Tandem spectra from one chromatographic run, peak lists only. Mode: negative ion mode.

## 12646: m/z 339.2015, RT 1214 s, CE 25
339.201  100, 102.956  2, 119.946  2, 215.749  2, 112.985  2, 134.963  1, 81.086  1

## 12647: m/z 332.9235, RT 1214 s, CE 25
112.985  100, 265.149  23, 180.974  9, 196.888  4, 196.960  4

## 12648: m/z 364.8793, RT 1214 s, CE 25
92.927  100, 102.956  70, 297.155  32, 228.904  30, 214.957  15, 170.945  15, 112.985  10, 160.915  8, 211.020  7, 344.380  7,
83.902  7, 75.111  7

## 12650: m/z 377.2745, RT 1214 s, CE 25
104.953  100, 112.985  39, 240.930  15, 358.847  10, 163.904  7

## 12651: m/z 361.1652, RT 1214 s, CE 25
157.012  100, 236.105  87, 221.155  64, 293.178  56, 89.024  27, 112.985  22, 361.164  13, 92.927  11, 156.895  11, 104.953  9

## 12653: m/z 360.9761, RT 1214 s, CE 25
157.012  100, 236.106  82, 293.177  64, 89.024  28, 221.156  28, 112.986  24, 117.034  10, 338.730  9, 78.104  9, 92.927  9,
202.123  9

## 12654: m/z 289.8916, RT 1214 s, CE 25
177.913  100, 221.904  47, 217.898  17, 247.026  13

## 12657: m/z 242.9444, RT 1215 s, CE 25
174.956  100, 146.961  28, 122.894  9, 92.928  3

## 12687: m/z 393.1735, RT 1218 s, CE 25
325.186  100, 104.953  19, 121.944  8, 112.985  8, 161.166  7

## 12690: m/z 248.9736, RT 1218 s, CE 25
112.985  100, 248.974  61

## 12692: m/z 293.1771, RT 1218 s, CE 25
236.106  100, 221.156  69, 157.012  55, 293.179  53, 89.023  48, 220.146  24, 92.927  9, 208.066  7, 218.005  7, 220.126  6,
96.921  5, 222.830  5, 94.925  4

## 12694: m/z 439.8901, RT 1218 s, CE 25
235.927  100, 214.812  26, 112.985  22, 119.947  21, 214.793  16, 95.052  15, 340.827  14

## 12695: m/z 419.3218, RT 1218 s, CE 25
146.965  100, 146.983  83, 351.139  77, 351.253  77, 220.860  65, 334.197  65, 119.919  56, 344.881  56

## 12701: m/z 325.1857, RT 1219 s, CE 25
325.186  100, 104.953  4, 121.944  2, 102.956  1, 189.009  1, 265.149  1, 112.985  1, 144.903  1, 303.694  1, 239.952  1,
77.053  1, 106.859  1

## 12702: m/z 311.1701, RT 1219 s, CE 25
311.170  100, 174.956  23, 92.927  4, 146.961  2, 242.945  1, 287.329  1, 117.066  1

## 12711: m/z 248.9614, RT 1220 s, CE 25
112.985  100

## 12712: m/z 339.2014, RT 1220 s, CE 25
339.201  100, 119.946  2, 271.228  2, 203.937  1, 104.953  1, 102.956  1, 126.905  1

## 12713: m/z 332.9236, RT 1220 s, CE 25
112.985  100, 265.148  16, 180.973  8, 215.884  6, 146.965  4, 196.959  4, 94.924  4, 301.114  4, 114.924  3

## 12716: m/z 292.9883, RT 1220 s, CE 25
236.106  100, 221.155  68, 157.012  52, 89.024  41, 220.147  13, 216.018  12, 156.895  10, 92.927  10, 112.986  8, 95.896  6,
75.077  5

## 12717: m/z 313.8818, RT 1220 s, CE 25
119.946  100, 213.990  11, 92.927  9, 245.986  6, 207.784  6, 201.995  5, 244.931  5, 241.258  5, 301.954  4

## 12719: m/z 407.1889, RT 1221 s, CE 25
339.201  100, 214.003  40, 173.008  14, 102.957  14, 92.927  11, 260.961  11, 75.894  10

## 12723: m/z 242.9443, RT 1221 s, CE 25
174.956  100, 146.961  24, 122.894  8, 92.927  4, 215.209  3, 215.228  3

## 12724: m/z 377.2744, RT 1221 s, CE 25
104.953  100, 112.985  21, 214.972  19, 172.941  15, 157.012  10, 301.904  10, 327.691  8, 169.963  7, 141.907  7, 147.176  6

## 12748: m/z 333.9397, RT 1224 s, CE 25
129.975  100, 112.984  6, 121.944  3, 93.044  3, 264.146  3, 113.989  2, 78.997  2

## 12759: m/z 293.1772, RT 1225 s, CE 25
236.106  100, 221.155  61, 293.179  60, 157.012  51, 89.024  40, 220.148  12, 156.895  8, 208.065  7, 92.927  7, 112.986  7,
216.187  6, 88.965  5, 216.167  5, 109.146  4

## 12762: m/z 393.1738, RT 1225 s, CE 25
325.186  100, 104.953  21, 189.008  13, 119.946  10, 159.976  9, 112.985  9, 121.944  8

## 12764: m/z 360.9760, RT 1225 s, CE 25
157.012  100, 236.106  84, 293.178  62, 221.154  47, 112.985  24, 89.023  23, 92.927  16, 94.925  10, 82.960  8

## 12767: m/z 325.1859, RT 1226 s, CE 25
325.186  100, 104.953  4, 121.943  3, 189.008  1, 102.956  1, 265.149  1, 92.927  1, 183.011  1, 216.071  1, 142.956  1,
77.021  1

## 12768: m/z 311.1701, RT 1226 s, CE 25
311.170  100, 174.956  21, 92.927  3, 146.961  2, 102.956  1, 113.108  1, 299.334  1, 134.937  1

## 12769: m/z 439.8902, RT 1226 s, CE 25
235.927  100, 119.946  26, 112.985  19, 94.507  11

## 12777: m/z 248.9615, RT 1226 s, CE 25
112.985  100, 180.974  2

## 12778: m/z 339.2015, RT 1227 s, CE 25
339.201  100, 203.937  2, 215.762  2, 112.985  2, 119.947  1, 92.927  1, 96.928  1, 301.942  1

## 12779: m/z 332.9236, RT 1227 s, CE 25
112.985  100, 265.149  19, 180.973  10, 94.925  5, 170.127  4, 104.954  3, 284.106  3

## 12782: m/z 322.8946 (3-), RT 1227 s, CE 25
102.956  100, 255.234  22, 265.150  22, 104.953  20, 112.985  18, 215.069  14, 170.944  12, 254.924  7, 127.377  7, 103.458  6,
715.455  5, 91.552  5

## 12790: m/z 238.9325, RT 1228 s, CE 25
102.956  100, 112.985  9, 170.944  2

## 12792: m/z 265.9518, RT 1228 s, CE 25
129.975  100, 208.065  11, 219.846  8, 215.213  6, 175.086  5, 248.790  5, 134.986  4

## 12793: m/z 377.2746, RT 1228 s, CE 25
104.953  100, 112.985  19, 240.928  13, 172.941  13, 216.015  12, 214.131  8, 216.035  8, 157.013  8, 148.151  7

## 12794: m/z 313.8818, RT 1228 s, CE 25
119.946  100, 177.906  9, 217.750  8, 92.927  8

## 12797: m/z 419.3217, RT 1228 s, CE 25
112.985  100, 146.982  98, 146.966  82, 102.956  62, 273.941  55, 128.915  49, 268.105  45

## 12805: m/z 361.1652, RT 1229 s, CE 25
157.012  100, 236.106  87, 293.177  62, 221.156  50, 89.024  21, 215.209  17, 361.164  16, 112.985  16, 315.967  13, 301.944  11,
235.972  10

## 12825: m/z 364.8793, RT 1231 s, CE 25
92.927  100, 102.956  67, 228.903  28, 297.154  22, 214.208  20, 160.915  10, 170.944  9, 89.937  7

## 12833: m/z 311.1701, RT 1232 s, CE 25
311.170  100, 174.956  21, 92.927  3, 146.961  2, 215.860  1, 223.041  1, 158.976  1, 222.851  1

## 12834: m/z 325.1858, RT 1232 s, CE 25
325.186  100, 104.953  4, 121.943  2, 189.008  2, 102.956  1, 265.150  1, 119.946  1, 144.904  1, 250.943  1, 112.985  1,
319.158  1, 108.004  1, 222.138  1, 106.856  1

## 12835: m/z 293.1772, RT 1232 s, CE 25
236.106  100, 221.155  61, 157.012  54, 293.179  52, 89.024  47, 220.147  11, 214.154  10, 214.133  10, 92.927  10, 156.895  7,
248.937  6, 208.066  6

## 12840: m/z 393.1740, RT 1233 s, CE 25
325.186  100, 189.008  16, 188.894  13, 102.956  12, 104.953  12, 129.975  9, 92.928  9, 121.943  6

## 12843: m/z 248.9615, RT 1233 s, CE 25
112.985  100, 180.972  2

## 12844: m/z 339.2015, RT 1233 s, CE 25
339.201  100, 102.956  2, 119.947  2, 214.079  2, 203.937  1, 104.953  1, 112.984  1, 92.927  1

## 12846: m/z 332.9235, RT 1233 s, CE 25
112.985  100, 265.148  22, 180.973  8, 293.916  4, 301.900  3, 317.170  3, 130.983  3, 79.876  3, 94.924  3, 233.231  3

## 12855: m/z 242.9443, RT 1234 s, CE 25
174.956  100, 146.961  25, 122.894  10, 92.927  3, 108.914  2, 158.976  2, 105.990  2, 163.960  2

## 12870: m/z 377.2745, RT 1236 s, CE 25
104.953  100, 112.985  24, 172.941  13, 157.012  10, 301.905  8, 102.956  8, 280.844  7, 109.873  6

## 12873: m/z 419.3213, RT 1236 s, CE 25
102.956  100, 146.983  100, 214.932  81, 112.985  79, 200.102  62, 173.989  60, 233.979  60

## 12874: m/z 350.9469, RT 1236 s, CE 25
146.983  100, 146.966  78, 283.265  69, 293.178  32, 236.106  29, 142.946  27, 157.012  25, 333.003  22, 221.155  20, 102.956  17,
135.136  16, 114.952  16, 191.871  15

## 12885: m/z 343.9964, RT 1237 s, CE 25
300.005  100, 343.996  87, 256.014  37, 199.086  27, 166.060  23, 153.952  23

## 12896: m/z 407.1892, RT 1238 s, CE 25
339.201  100, 102.956  27, 92.928  24, 202.903  18, 119.946  18, 87.979  12, 149.022  12, 100.080  11

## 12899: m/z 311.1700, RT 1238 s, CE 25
311.170  100, 174.956  24, 92.927  3, 146.960  2, 102.956  1, 215.873  1, 242.943  1, 273.078  1, 81.032  1, 182.868  1

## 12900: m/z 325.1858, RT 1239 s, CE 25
325.186  100, 104.953  5, 121.943  2, 102.956  2, 189.008  2, 119.946  1, 92.927  1, 144.904  1, 112.985  1, 265.149  1

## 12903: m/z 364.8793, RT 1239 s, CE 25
92.927  100, 102.956  65, 297.153  34, 228.904  26, 160.915  11, 170.945  10, 322.773  8

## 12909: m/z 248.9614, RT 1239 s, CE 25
112.985  100, 180.973  2

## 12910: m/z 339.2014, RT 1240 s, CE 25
339.201  100, 119.946  3, 102.956  3, 214.101  2, 271.229  1, 203.937  1, 260.847  1, 112.986  1, 320.072  1, 115.921  1,
250.864  1

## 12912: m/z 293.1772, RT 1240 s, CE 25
236.106  100, 157.012  69, 221.155  61, 293.179  60, 89.023  55, 220.148  21, 92.927  13, 156.895  10, 215.083  10, 208.066  7,
248.942  6, 215.063  6, 96.859  5

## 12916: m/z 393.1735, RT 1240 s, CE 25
325.186  100, 104.953  22, 102.956  9, 121.944  8, 189.009  8, 144.903  8, 94.925  8, 199.847  7, 203.035  7

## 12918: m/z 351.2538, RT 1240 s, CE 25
283.264  100, 146.983  73, 146.966  48, 351.254  43, 236.107  42, 333.004  25, 221.156  24, 157.011  22, 293.180  20, 102.956  18,
129.976  16, 307.025  16, 98.956  15, 114.951  14

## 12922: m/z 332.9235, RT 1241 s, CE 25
112.985  100, 265.149  15, 180.973  7, 214.152  7, 301.949  4, 146.966  3, 138.875  3

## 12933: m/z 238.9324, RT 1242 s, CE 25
102.956  100, 112.985  9, 170.944  2

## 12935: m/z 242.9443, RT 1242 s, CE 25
174.956  100, 146.961  21, 122.894  10, 115.920  3, 218.003  3, 92.927  2, 148.957  2, 209.178  2

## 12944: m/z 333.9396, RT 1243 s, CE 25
129.975  100, 112.985  5, 197.964  3, 113.989  3, 309.881  2

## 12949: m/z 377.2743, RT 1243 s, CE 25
104.953  100, 112.985  18, 172.941  15, 102.956  8, 157.011  8, 240.929  8, 179.056  7, 211.895  7, 90.955  6, 215.768  6

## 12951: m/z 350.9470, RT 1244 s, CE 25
146.982  100, 283.265  88, 146.966  74, 157.012  40, 102.956  33, 236.106  32, 142.946  28, 293.179  22, 221.154  19, 333.005  19,
98.956  16, 89.024  14, 127.856  12

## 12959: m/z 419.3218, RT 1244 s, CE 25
146.983  100, 112.986  66, 146.965  58

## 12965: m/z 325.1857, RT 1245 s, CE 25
325.186  100, 104.953  4, 121.943  2, 216.065  1, 102.956  1, 265.149  1, 119.946  1, 189.009  1, 144.904  1, 112.985  1,
260.129  1

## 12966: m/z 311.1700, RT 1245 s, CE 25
311.170  100, 174.956  22, 92.927  3, 146.961  2, 184.915  1, 264.305  1, 264.888  1, 245.975  1, 94.068  1, 80.994  1

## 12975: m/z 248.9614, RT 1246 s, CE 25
112.985  100, 180.972  2

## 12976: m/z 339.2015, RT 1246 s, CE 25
339.201  100, 214.092  3, 119.946  3, 203.937  2, 271.228  1, 102.956  1, 112.985  1

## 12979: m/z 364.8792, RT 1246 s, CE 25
92.927  100, 102.956  83, 228.902  32, 297.154  26, 214.971  17, 170.944  14, 160.915  12, 108.076  6

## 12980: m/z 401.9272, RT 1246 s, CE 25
129.975  100, 197.964  8, 333.183  6, 112.985  6, 217.953  5, 124.978  5

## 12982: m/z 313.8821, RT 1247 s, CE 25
119.946  100, 92.927  16, 201.994  13, 215.203  11, 129.976  10, 215.224  9, 102.957  6, 99.893  6, 77.110  6

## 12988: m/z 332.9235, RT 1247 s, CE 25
112.985  100, 265.149  17, 180.973  6, 121.944  3, 94.924  3, 146.966  3, 190.212  3, 150.165  2

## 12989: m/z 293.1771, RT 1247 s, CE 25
236.106  100, 221.155  75, 157.012  65, 293.180  62, 89.024  51, 220.147  15, 112.985  8, 224.992  6, 133.038  5, 131.140  5

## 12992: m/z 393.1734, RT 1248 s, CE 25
325.186  100, 104.953  23, 215.092  18, 188.894  17, 144.904  12, 121.944  12, 189.009  12, 112.985  10, 151.975  9, 121.153  7

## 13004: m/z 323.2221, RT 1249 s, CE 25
102.956  100, 119.946  61, 255.233  39, 265.149  26, 323.222  21, 104.953  21, 129.975  19, 112.985  16, 186.940  8, 231.027  5,
217.090  5, 153.048  4

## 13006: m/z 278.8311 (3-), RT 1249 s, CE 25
94.924  100, 92.927  64, 142.996  49, 152.883  27, 162.898  23, 217.910  22, 123.095  22, 633.502  22, 218.129  20, 184.001  20,
221.678  20, 85.177  19, 158.306  18, 145.619  18

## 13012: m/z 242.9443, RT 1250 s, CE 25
174.956  100, 146.961  26, 122.894  12, 213.787  8, 92.927  3, 189.011  3, 129.084  2

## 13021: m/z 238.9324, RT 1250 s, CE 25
102.956  100, 112.985  8

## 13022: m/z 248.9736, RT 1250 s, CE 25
112.985  100, 248.974  48, 180.973  2

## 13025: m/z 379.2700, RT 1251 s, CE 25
311.170  100, 174.956  81, 242.944  16, 215.234  15, 92.927  14, 196.977  6

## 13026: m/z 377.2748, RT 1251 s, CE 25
104.953  100, 112.985  17, 172.941  15, 157.012  10, 240.930  9, 309.176  7, 307.158  7, 307.115  6

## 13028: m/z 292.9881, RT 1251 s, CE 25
236.106  100, 221.155  77, 157.012  51, 89.024  47, 220.147  18, 92.928  11, 217.913  7, 248.939  6, 144.005  5

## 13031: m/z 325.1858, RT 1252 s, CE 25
325.186  100, 104.953  4, 121.943  2, 129.975  1, 189.009  1, 216.077  1, 102.956  1, 112.985  1, 265.147  1, 119.946  1,
133.177  1, 144.904  1, 249.210  1, 125.158  1

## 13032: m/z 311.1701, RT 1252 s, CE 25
311.170  100, 174.956  24, 92.927  3, 214.987  2, 146.960  1, 301.945  1, 242.944  1, 113.138  1, 77.883  1

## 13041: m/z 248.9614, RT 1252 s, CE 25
112.985  100, 180.973  2

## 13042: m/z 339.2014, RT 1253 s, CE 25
339.201  100, 119.946  3, 92.927  2, 102.956  2, 203.937  1, 94.924  1, 112.985  1, 179.921  1, 158.975  1

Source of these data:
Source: Homo sapiens
Instrument: ABI Sciex 6600 TripleTOF
Preparation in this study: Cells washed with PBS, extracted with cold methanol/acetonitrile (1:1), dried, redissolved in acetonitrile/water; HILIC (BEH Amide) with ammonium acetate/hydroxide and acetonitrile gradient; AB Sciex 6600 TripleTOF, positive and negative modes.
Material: Cultured cells
Genotype: wild type
Strain: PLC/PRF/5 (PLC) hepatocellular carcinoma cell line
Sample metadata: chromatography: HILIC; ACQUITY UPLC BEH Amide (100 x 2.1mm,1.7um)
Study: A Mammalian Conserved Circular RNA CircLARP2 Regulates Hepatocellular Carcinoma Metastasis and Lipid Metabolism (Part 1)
